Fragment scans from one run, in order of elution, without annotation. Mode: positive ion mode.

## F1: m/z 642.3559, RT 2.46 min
> 30 %:
226.1193 355.1608 472.2373
10–30 %:
115.0867 198.1199 205.0982 212.0989 235.1225 240.1036 258.1483 327.1721 356.1635 357.1860 358.1742 376.1789 454.2243 455.2136 456.2286 473.2411
≤ 10 %:
101.0673 127.0899 130.0557

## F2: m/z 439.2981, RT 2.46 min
> 30 %:
183.1512 211.1440 229.1543 326.2072
10–30 %:
86.0975 98.0594 139.1165 184.1503 212.1405 213.1280 215.1423 244.1693 327.2082
≤ 10 %:
181.0975 185.1528 207.1113 229.0098 245.1188 254.1191 277.1650 280.1121 324.2227

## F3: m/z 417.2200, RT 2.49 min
> 30 %:
127.0878 155.0820
10–30 %:
70.0654 120.0810 156.0846 217.1287 244.1637
≤ 10 %:
111.0880 116.0669 143.1216 144.0763 159.0625 166.0879 208.1030 215.1495 229.1568 245.1327 255.1056 257.1559 263.1335 302.1482 326.1766

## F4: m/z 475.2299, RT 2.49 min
> 30 %:
229.1545
10–30 %:
171.0738 219.0788
≤ 10 %:
70.0609 88.0421 114.1042 126.0573 153.0625 154.0448 176.0486 183.1456 201.0654 220.0856 221.0796 230.1565 247.0940

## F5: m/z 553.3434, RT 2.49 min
> 30 %:
212.1044 229.1548
10–30 %:
195.0754 211.1450 230.1588 267.1315 309.1443 325.1864 326.1922 343.1961 440.2471
≤ 10 %:
70.0661 86.0958 126.0573 167.0821 183.1444 184.1077 213.1062 284.1431 308.1524 344.1919 423.2226

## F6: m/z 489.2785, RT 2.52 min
> 30 %:
136.0759 183.1509 211.1446 233.1285 261.1237 279.1346
10–30 %:
70.0659 116.0718 137.0811 212.1490 234.1321 245.1299 262.1218 263.1375 374.2072 376.1855
≤ 10 %:
86.0956 98.0596 126.0560 184.1551 229.1450 377.1849

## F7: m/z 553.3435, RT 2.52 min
> 30 %:
212.1037 229.1553
10–30 %:
167.0822 183.1492 211.1442 230.1588 309.1480 325.1862 440.2508
≤ 10 %:
70.0658 184.1139 195.0759 213.1060 267.1326 307.1768 308.1615 310.1515 326.1770 343.1963 423.2280 441.2573 553.3384

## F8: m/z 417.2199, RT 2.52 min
> 30 %:
127.0868 155.0812
10–30 %:
116.0736 120.0840 217.1338 274.1553
≤ 10 %:
70.0634 86.0976 110.0762 113.0652 121.0842 130.0676 156.0829 187.1096 194.1227 198.0766 244.1675 261.9620 263.1412 266.1566 284.1486 289.0098

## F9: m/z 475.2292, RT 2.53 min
> 30 %:
229.1537
10–30 %:
171.0769 219.0815 230.1578
≤ 10 %:
70.0616 110.0562 139.0867 152.0641 154.0511 159.0647 166.0882 172.0750 188.0699 199.0735 226.1792 232.1224 234.1564 269.1388 291.0989 310.1710 314.1523 414.2704

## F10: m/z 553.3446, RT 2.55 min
> 30 %:
212.1039 229.1558
10–30 %:
183.1503 211.1456 230.1568 309.1481 325.1867 440.2522
≤ 10 %:
70.0650 86.0970 167.0810 184.1089 195.0794 213.1026 239.1421 267.1343 307.1756 308.1606 310.1510 326.1727 343.1972 441.2519

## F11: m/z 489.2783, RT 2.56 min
> 30 %:
136.0793 183.1501 211.1461 229.1488 233.1299 245.1267 261.1249 263.1400 279.1331
10–30 %:
86.0976 104.0559 116.0743 120.0808 167.1608 201.1192 212.1524 234.1309 244.1128 247.0572 262.1301 374.2011 376.1791

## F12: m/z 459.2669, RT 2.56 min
> 30 %:
263.1388 360.1920
10–30 %:
169.1328 197.1263 264.1430 361.1953
≤ 10 %:
70.0664 98.0581 126.0612 167.1166 195.1133 244.1505 265.1454 294.1847

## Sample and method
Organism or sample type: Pseudomonas aeruginosa
Mass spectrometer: microTOF LC
Preparation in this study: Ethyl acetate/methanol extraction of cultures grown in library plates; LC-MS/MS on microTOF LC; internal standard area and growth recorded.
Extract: ethyl acetate/methanol
Genotype: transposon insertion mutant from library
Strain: PA14
Data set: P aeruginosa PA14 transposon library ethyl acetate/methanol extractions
